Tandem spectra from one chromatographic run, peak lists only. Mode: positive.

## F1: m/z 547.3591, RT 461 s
547.3592 100
545.3679 78
337.1038 23
311.2533 7
487.3627 5
261.1121 4
233.0738 4
338.0994 3

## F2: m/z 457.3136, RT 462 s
457.3111 100
111.1181 2
245.1567 2
311.2580 2
231.0783 2
440.3372 2
177.1116 2
337.0987 2
203.1708 2
406.1750 2
455.3467 2
193.0761 2
399.3004 2
441.3310 2
163.1408 2
95.0854 2
327.2650 2
109.0625 2

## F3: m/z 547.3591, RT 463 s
545.3661 100
547.3607 65
337.1042 20
487.3617 12
233.0734 7
503.3303 5

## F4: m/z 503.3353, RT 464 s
501.3453 100
501.3664 98
503.3396 42
443.3302 14
485.3447 8
319.1373 6
275.1015 5
352.2656 4

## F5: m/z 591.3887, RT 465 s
589.4242 100
591.3854 46
409.3463 8
410.3552 5

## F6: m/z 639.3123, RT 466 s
325.1972 100
337.1025 69
326.2019 14
338.1054 14
636.4155 8

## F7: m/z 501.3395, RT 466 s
501.3402 100
443.3340 7
319.1360 5
445.2263 4
499.3596 3
133.0827 3
207.0529 3
259.0331 2
486.3483 2
209.0804 2
499.3997 2
457.3173 2
109.0318 2
485.3420 2
149.0745 2
413.2885 2
339.2350 1
149.0929 1

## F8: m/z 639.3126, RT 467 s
325.1971 100
337.1028 73
338.1077 13
326.1994 11
636.4158 7

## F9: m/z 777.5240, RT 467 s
445.2312 100
355.2803 76
446.2339 23
356.2835 17

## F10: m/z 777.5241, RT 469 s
445.2305 100
355.2804 89
446.2335 25
356.2840 20

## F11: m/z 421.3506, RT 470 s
180.9898 100
152.9945 64
162.9796 42
134.9834 25
199.0002 11
181.9923 5

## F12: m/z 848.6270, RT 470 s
848.6268 100
177.1113 44
133.0840 39
221.1378 37
831.6003 28
329.3067 24
139.1463 19
327.2067 19
285.2725 19
808.0096 16
330.3067 16
397.2422 15
809.0113 15
353.2214 14
175.0983 14
222.1401 14
197.2221 13
178.1130 13

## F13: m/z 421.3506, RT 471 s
180.9893 100
152.9938 75
162.9797 50
134.9845 22
198.9979 8
180.9632 5

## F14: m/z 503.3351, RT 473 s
501.3741 100
503.3364 24
443.3321 10
485.3300 8

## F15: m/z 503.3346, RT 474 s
501.3727 100
503.3332 34
443.3315 11

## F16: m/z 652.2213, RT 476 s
337.1024 100
338.1068 22
365.1350 18

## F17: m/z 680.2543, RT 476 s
365.1354 100
337.1042 47
677.4787 23
366.1382 17
678.4844 13
338.1073 7

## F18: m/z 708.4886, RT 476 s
528.4252 100
365.1347 85
529.4230 33
510.4114 18
708.4904 15
172.0973 15
366.1318 14
190.1065 12
154.0851 10
546.4427 9
705.4632 8
492.4176 8
355.2805 7
155.0860 7
337.1052 6
511.4167 6
184.0734 6
530.4313 6

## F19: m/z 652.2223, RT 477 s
337.1023 100
338.1079 24
365.1341 12
355.2783 9
366.1359 5

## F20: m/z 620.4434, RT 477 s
620.4396 100
617.4061 21
337.1046 17
149.0595 12
321.2362 12
618.4073 11
325.2028 8
289.2696 5
319.2602 5
319.2195 5
325.2637 5
375.6596 5
280.2406 4
308.1558 4
466.2296 4
355.3091 4
365.1401 4
456.3663 4

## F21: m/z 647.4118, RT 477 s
337.1026 100
647.4184 22
149.0572 11
527.1821 5

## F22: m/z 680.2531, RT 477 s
365.1337 100
337.1026 46
677.4773 41
366.1362 24
678.4855 20
338.1025 9
355.2773 5
369.2869 4

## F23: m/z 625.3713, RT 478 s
337.1034 100
311.2542 35
338.1059 17
395.3643 9
427.3544 8
399.3608 7
163.0751 6
133.0876 6
381.3537 6
409.3449 4

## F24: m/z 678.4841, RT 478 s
365.1349 100
337.1042 49
678.4794 34
366.1373 22
184.0715 8
338.1087 6
355.2800 5

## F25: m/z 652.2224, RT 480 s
337.1028 100
365.1322 28
338.1065 22
649.2076 9
366.1395 7
650.2087 6

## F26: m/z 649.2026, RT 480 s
337.1038 100
649.2028 13
338.1091 12
365.1368 7
647.4673 6
647.4126 4

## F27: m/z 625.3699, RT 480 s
337.1043 100
338.1052 22
311.2553 21
163.0739 6
177.1119 5
133.0856 5
339.1039 5
312.2573 5
393.3493 4

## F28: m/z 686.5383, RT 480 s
355.2791 100
369.2964 32
177.1096 28
133.0846 26
365.1327 24
337.1046 21
356.2887 20
367.1420 14
370.2962 14
686.5312 14
459.2852 13
471.3081 13
95.0820 13
371.2999 12
549.4711 12
371.2422 12
283.1797 11
389.2244 11

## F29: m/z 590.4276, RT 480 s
590.4312 100
409.3458 32
337.1042 24
163.0780 17
410.3509 15
311.2546 12
123.1203 11
333.2221 11
411.3577 9
237.1192 9
209.0806 8
147.1219 8
501.2985 8
588.4124 8
133.0668 7
277.2112 7
367.1452 7
321.2460 7

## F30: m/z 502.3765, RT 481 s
502.3764 100
149.0656 6
177.1092 5
486.3268 3
459.3116 3
271.0994 3
331.1390 3
499.2911 3
500.3802 3
233.1195 3
396.3892 2
366.1948 2
484.3594 2
173.0793 2
261.1075 2
483.3057 2
339.2451 2
235.1087 2

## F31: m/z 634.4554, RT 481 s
634.4552 100
631.4200 65
632.4200 33
337.1017 20
347.2505 12
311.2541 9
631.2482 8
365.1267 7
263.0839 6
291.1982 6
321.1290 5
333.1567 5
338.1178 5
458.2779 4
227.1358 4
397.3479 4
437.1356 4
475.3358 4

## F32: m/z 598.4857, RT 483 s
311.2552 100
312.2582 29
365.1421 13
133.0886 11
483.3694 11
121.0631 10
141.0949 9
250.1868 9
371.2279 9
473.1975 9
135.1035 9
147.0651 8
187.1401 8
305.2669 8
595.2328 8
95.0857 8
317.2004 8
292.2249 8

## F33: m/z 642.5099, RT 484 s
337.1042 100
325.1963 42
149.0608 28
325.2750 20
338.1128 19
89.0607 16
326.2054 16
365.1370 12
183.1016 11
177.1076 10
227.1400 9
625.4821 8
495.2686 8
639.4130 8
201.1706 8
173.0931 8
117.0724 8
415.2506 7

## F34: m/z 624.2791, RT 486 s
337.1031 100
163.0752 23
338.1076 22
311.2520 19
622.0311 8
429.3656 7
312.2542 7
211.1293 7
411.3661 6
149.0587 6
164.0805 5
207.0658 5
123.1162 5
365.1459 4
108.0889 4
227.1421 4

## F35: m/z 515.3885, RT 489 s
305.2148 100
515.3890 57
303.1815 39
306.2188 30
307.2175 21
285.1717 17
287.2065 12
251.1832 10
321.1899 6
457.3533 6
288.2059 5
513.3152 5
258.1770 4
118.0627 4
513.3597 4
109.1026 4

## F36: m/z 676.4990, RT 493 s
365.1346 100
337.1023 49
366.1350 10
338.1047 7
163.0740 6
184.0739 5

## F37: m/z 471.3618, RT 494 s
471.3626 100
261.1087 14
229.1629 13
453.3285 11
469.3083 6
372.2884 6
275.2762 6
247.0221 6
107.0935 5
235.1526 5
109.0621 5
95.0634 5
164.0787 5
175.0731 5
132.9869 5
182.1269 5
265.1616 5
455.3021 5

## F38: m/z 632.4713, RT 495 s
337.1036 100
289.2509 89
133.0835 68
629.4084 48
149.0586 47
630.4507 46
365.1339 41
209.1183 39
615.4299 38
447.2539 35
419.2390 34
121.0701 34
333.2831 32
411.3684 32
147.0788 31
291.1185 31
614.4203 29
334.2885 28

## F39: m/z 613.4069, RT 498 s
613.4067 100
411.3628 7
133.0882 7
611.4302 5
365.2246 5
450.7795 4
365.1283 4
89.0563 4
327.0718 4
96.9259 4
388.3271 4
225.0751 4
392.3007 3
485.3376 3
527.3356 3
267.1582 3
568.3701 3
153.1223 3

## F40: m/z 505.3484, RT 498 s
505.3464 100
502.3753 16
503.3872 6
165.1309 4
487.3271 3
503.3483 3
135.9616 3
91.0544 3
355.1756 3
199.1113 3
257.1207 3
171.0608 3
335.2219 3
337.1753 3
96.1151 3
393.2326 3
388.2170 3
391.2004 2

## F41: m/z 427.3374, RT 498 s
427.3416 100
160.1196 12
411.3590 12
199.1572 8
209.1851 7
149.1364 6
127.0738 6
189.1676 6
213.1593 6
189.0218 6
109.0658 6
161.1292 6
322.2431 5
156.0629 5
181.0861 5
322.3619 5
173.1250 5
392.3402 5

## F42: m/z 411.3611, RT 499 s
411.3642 100
159.1117 87
258.0454 87
121.1009 83
265.1158 76
105.0734 72
207.1386 66
100.1156 63
111.1141 61
213.1612 60
135.1205 59
176.1125 53
321.2240 53
107.0515 53
136.9284 52
165.1344 51
133.0664 50
105.0406 49

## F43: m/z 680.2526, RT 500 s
365.1352 100
337.1032 47
366.1386 23
338.1056 10
677.4824 4

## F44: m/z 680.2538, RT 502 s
365.1347 100
337.1023 44
366.1378 24
338.1084 10

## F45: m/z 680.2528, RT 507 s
365.1348 100
337.1039 44
366.1387 22
338.1062 11

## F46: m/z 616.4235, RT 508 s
616.4219 100
613.4166 49
203.0542 44
614.4172 26
338.1037 24
337.1020 19
365.1303 18
289.1854 16
97.0991 16
271.1457 15
307.1541 14
455.3129 14
302.1463 14
403.1375 14
281.1534 13
203.0206 13
469.3790 13
121.0947 13

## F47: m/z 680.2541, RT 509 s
365.1345 100
337.1039 57
366.1387 19
338.1064 11
367.1420 5

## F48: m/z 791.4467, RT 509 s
337.1030 100
184.0723 97
477.3333 46
449.2981 24
605.5500 17
338.1068 16
365.1367 13
478.3429 12
185.0786 9
606.5704 9
789.5270 7
788.6074 5
479.3437 5
789.4551 5
177.1255 5
477.4047 5
495.3155 4
417.2936 4

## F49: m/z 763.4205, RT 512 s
184.0747 100
449.3027 48
337.1046 39
760.5851 16
450.3019 15
467.3164 14
185.0762 12
577.5157 8
761.5951 6
365.1395 5
761.4824 5
447.2864 5
184.1327 5
338.1093 4
369.3037 4

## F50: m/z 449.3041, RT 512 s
449.2992 100
363.2553 23
161.1299 14
159.1181 12
242.0108 12
307.2018 12
201.1325 11
99.0813 10
299.1801 10
107.0835 10
255.1701 9
229.1937 9
285.0594 9
428.2780 9
137.0550 8
149.1136 8
207.2095 8
205.1225 8

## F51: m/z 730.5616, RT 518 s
184.0730 100
133.0860 42
339.2867 31
337.1046 25
365.1350 23
355.2739 20
392.2825 15
419.3093 15
613.4064 15
338.2723 14
340.2809 14
556.4666 13
726.5510 13
265.2507 13
525.3677 13
188.1368 12
147.1128 11
134.1210 11

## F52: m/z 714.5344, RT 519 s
283.2614 100
575.4957 21
284.2644 15
184.0710 10
133.0872 7
337.1035 7
712.4388 7
365.1349 7
714.5408 6
711.5128 6
576.5163 6
169.1241 5
219.0955 5
378.2680 4
575.4406 4
556.4617 4

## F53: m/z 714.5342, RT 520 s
283.2617 100
575.5018 41
260.2410 21
365.1399 19
711.4075 16
184.0773 16
576.5168 16
712.4369 16
337.1021 14
351.3205 13
89.0609 11
177.1135 11
421.2665 11
401.2315 11
95.0874 10
142.9343 10
400.1322 10
672.4841 10

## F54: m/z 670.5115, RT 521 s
283.2607 100
284.2660 40
365.1337 13
133.0864 6
149.0580 4

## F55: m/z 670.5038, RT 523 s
283.2621 100
365.1398 21
284.2666 15
133.0842 14
325.1985 14
337.1019 12
668.4588 11
226.9527 11
312.2267 10
309.2779 10
667.4572 10
366.1379 10
357.1958 10
285.1774 9
512.4229 9
287.1942 8
107.0876 8
178.1220 8

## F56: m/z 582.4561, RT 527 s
283.2631 100
284.2669 13
337.1024 12
267.1577 6
187.1299 4

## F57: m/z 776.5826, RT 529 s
184.0726 100
337.1038 83
300.2886 38
296.2583 32
278.2429 25
596.5332 22
155.1433 21
365.1328 20
578.5104 20
596.5048 19
131.0872 18
156.1441 18
774.5250 18
399.2303 17
597.5346 17
338.1065 17
461.2974 16
774.5752 15

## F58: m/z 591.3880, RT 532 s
411.3619 100
589.4082 18
412.3602 13
591.3885 9
365.1259 8
207.1386 6
394.4760 6
265.1009 6
588.4150 6
181.0847 6
121.1035 6
277.1131 5
529.3639 5
450.7577 5
177.1187 5
245.2283 5
341.1554 5
157.1242 5

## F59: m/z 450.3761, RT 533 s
283.2627 100
284.2643 17
407.3304 9
131.0831 8
135.1135 6
147.1138 6
149.1319 6
285.2635 6
175.1119 6
163.1521 5
121.0989 5
412.3708 4
165.1311 4
177.1228 4
246.1926 4
175.1520 4
247.1664 4

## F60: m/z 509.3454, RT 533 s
509.3425 100
507.3417 26
197.0820 14
493.3214 13
147.1187 11
313.2762 7
149.0639 7
467.3539 7
449.3394 6
201.1674 6
209.1323 6
389.3247 6
95.0982 6
155.1051 6
217.1554 5
492.3160 5
187.1482 5
279.2087 4

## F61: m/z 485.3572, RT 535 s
485.3553 100
469.3230 29
483.3428 29
465.3308 24
273.2553 10
213.1148 10
482.3364 9
482.3626 8
447.3297 8
149.1306 8
466.3329 7
95.0868 7
409.3052 7
467.3211 6
197.1536 6
119.0863 6
170.1058 6
420.3266 6

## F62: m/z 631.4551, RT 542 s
631.4564 100
327.2251 58
629.4424 39
319.2250 31
337.2310 20
335.2167 20
149.0547 15
317.1689 14
177.1209 13
279.2371 12
261.2229 11
318.2099 10
628.4442 10
337.1026 10
320.2298 10
179.1100 9
333.1986 9
328.2249 9

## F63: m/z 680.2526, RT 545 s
365.1336 100
337.1032 54
366.1401 24
338.1073 10
367.1410 5

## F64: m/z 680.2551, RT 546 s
365.1350 100
337.1023 58
366.1388 21
338.1059 10

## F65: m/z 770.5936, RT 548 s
184.0727 100
767.5406 16
337.1085 12
365.3414 11
365.1360 11
768.5321 11
195.0044 10
327.2176 8
133.0845 8
164.9212 6
338.1069 6
135.1180 6
411.4043 6
767.4778 5
185.0769 5
373.3073 5
199.1362 4
271.2635 4

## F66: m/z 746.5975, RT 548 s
184.0723 100
337.0991 10
603.5309 9
606.5581 9
605.5475 8
365.1349 7
211.1323 6
227.1240 6
744.5031 6
421.3524 5
239.1482 5
185.0775 4

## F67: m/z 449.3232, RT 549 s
449.3228 100
109.0454 10
191.1420 9
362.2566 9
367.3331 8
243.1768 8
176.1568 8
212.1488 8
121.0705 8
187.1340 7
147.1171 7
368.3473 7
207.1787 7
257.2214 7
270.1954 7
111.0419 7
339.2699 7
384.3323 6

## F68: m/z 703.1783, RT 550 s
184.0726 100
365.1379 27
540.4672 24
175.1316 22
337.1024 20
339.2838 20
701.5119 15
377.3260 13
541.4535 10
542.4360 9
233.1733 8
447.2925 8
291.2169 8
701.4572 7
563.3801 7
621.4097 7
364.2575 6
389.2558 6

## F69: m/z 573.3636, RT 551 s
337.1019 100
257.0297 63
365.1353 41
171.0309 37
239.0131 26
258.0327 23
203.1810 19
215.1641 18
193.0110 15
338.1121 15
149.0985 13
183.1723 12
261.1070 12
133.0838 12
338.0816 12
289.2053 11
501.3916 11
177.1276 11

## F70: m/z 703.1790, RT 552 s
184.0738 100
542.4394 99
540.4611 89
541.4705 47
543.4390 39
365.1317 37
701.5129 29
337.1036 27
233.1721 26
175.1326 25
377.3230 23
244.1643 17
389.2584 17
117.0906 12
364.2585 12
115.0733 11
505.3262 11
157.1246 11

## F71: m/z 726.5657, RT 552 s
365.3378 100
293.2047 69
117.0934 67
133.0842 58
291.2109 57
151.0943 55
337.0985 50
149.1297 47
724.4949 45
413.2876 44
365.1390 40
221.1354 39
157.1238 38
724.5512 37
155.1078 37
137.0982 36
366.3474 35
152.0058 35

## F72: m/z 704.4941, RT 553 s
542.4402 100
365.1352 93
184.0729 75
540.4607 70
702.5178 30
543.4432 29
541.4654 28
339.2880 25
233.1760 14
157.1208 12
337.1066 11
366.1389 10
175.1305 10
701.4463 10
273.1883 9
701.5157 9
544.4570 9
117.0903 8

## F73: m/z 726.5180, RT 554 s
724.5157 100
175.1318 94
365.1341 83
233.1723 79
291.2144 47
505.3343 45
723.4933 44
364.2578 40
273.1879 39
338.1089 38
117.0887 38
99.0818 35
184.0748 30
363.2915 30
186.1236 29
723.4304 29
337.1038 28
361.2745 27

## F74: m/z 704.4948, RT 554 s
365.1352 100
542.4380 77
184.0729 70
540.4611 39
117.0911 23
175.1333 20
541.4673 19
543.4457 18
702.5115 18
339.2929 16
701.5106 15
447.2928 14
366.1376 14
157.1248 12
233.1772 12
701.4312 11
337.1001 10
522.4403 10

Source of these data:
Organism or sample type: Homo sapiens
Acquired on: maXis
Study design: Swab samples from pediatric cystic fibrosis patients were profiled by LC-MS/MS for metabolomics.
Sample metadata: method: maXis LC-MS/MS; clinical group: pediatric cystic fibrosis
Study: Pediatric CF samples
Keywords: Cystic fibrosis, pediatric
